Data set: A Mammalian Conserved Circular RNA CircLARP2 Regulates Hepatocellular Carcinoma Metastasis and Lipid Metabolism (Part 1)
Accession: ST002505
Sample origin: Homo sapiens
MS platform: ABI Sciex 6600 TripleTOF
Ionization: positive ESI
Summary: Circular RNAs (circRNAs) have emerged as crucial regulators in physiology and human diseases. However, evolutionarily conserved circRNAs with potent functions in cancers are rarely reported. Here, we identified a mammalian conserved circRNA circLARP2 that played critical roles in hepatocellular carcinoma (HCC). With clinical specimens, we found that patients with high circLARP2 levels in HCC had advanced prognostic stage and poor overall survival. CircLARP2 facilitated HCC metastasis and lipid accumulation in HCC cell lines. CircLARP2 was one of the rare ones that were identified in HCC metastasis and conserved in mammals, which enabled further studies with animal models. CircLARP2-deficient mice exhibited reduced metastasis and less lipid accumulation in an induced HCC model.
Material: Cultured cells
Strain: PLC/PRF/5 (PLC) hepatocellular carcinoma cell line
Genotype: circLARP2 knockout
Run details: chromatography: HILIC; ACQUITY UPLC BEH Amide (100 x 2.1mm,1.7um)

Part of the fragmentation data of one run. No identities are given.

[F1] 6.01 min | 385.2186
70.065	100
112.086	60
116.067	80
157.105	60
175.115	40
175.135	40
229.157	60
254.159	80
255.148	60
368.244	80

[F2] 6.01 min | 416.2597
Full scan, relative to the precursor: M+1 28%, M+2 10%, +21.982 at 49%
70.061	25
120.008	25
128.944	25
128.955	50
129.054	25
164.024	50
169.100	25
225.188	25
399.242	75
416.261	100

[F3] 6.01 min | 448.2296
164.027	100
204.074	50
211.116	50
225.176	50
363.010	50
377.178	50
377.213	50
431.212	50

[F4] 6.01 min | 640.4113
128.951	50
164.024	100
180.002	50
623.245	50

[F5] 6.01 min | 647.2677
164.031	67
179.992	33
572.709	100
572.749	67

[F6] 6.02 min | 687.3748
164.025	50
607.299	50
643.295	100

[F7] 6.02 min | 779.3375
164.034	25
697.333	25
697.693	100
698.001	25
698.353	25

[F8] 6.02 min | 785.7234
698.001	50
704.349	100
704.651	50
704.688	50
704.714	50
785.733	100

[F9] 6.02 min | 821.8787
760.086	11
821.882	100

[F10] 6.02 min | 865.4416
805.188	100

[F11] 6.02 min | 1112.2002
865.395	50
1006.853	50
1007.161	50
1007.500	50
1050.023	50
1052.086	50
1112.198	100

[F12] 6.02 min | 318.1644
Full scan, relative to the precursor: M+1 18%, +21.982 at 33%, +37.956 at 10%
86.093	100
116.067	25
154.058	25
189.009	25

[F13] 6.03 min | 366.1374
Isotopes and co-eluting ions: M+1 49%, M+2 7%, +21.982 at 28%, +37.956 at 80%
69.030	10
85.035	20
96.041	10
138.056	100
168.065	20
186.045	10
186.076	10

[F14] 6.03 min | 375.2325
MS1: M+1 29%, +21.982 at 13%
70.062	100
114.088	67
129.104	33
130.062	33
140.076	33
158.096	67
173.138	67
199.113	67
262.142	100
262.156	100

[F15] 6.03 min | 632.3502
164.025	33
404.202	33
632.346	100

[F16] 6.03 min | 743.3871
743.128	25
743.289	25
743.362	75
743.396	100
743.427	25

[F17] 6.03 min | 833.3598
754.317	50
833.359	100

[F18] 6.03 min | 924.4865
180.002	100

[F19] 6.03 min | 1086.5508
1086.442	12
1086.563	100
1086.632	12
1086.980	6

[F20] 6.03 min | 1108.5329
1086.623	100

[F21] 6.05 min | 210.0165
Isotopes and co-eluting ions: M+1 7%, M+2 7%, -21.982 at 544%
59.058	50
72.082	100
96.081	100
117.986	50
118.991	100
165.069	50

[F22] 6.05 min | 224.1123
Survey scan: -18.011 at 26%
42.034	67
45.030	33
59.061	100
72.078	33

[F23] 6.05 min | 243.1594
81.044	18
84.050	36
86.095	18
111.060	18
122.070	36
122.076	18
123.083	36
126.091	18
156.058	36
243.156	100

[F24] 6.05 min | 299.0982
150.100	100
210.996	50
240.121	50

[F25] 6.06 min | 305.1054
62.982	31
62.986	8
120.002	50
164.031	100
174.010	16
176.064	23
260.096	16

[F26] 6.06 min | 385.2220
70.068	60
112.081	40
114.049	40
158.098	40
175.122	100
229.157	60
254.161	40
255.146	60
272.174	60
349.237	40

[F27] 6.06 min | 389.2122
70.059	16
112.049	16
112.081	16
141.987	78
164.029	31
172.100	31
215.120	31
238.986	31
239.004	100
389.215	47

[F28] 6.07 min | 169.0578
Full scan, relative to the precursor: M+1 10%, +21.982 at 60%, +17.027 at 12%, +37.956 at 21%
134.052	100

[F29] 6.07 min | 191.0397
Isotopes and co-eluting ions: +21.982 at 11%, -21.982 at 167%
84.044	100
124.086	50

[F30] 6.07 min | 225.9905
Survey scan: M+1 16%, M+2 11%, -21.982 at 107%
128.951	100
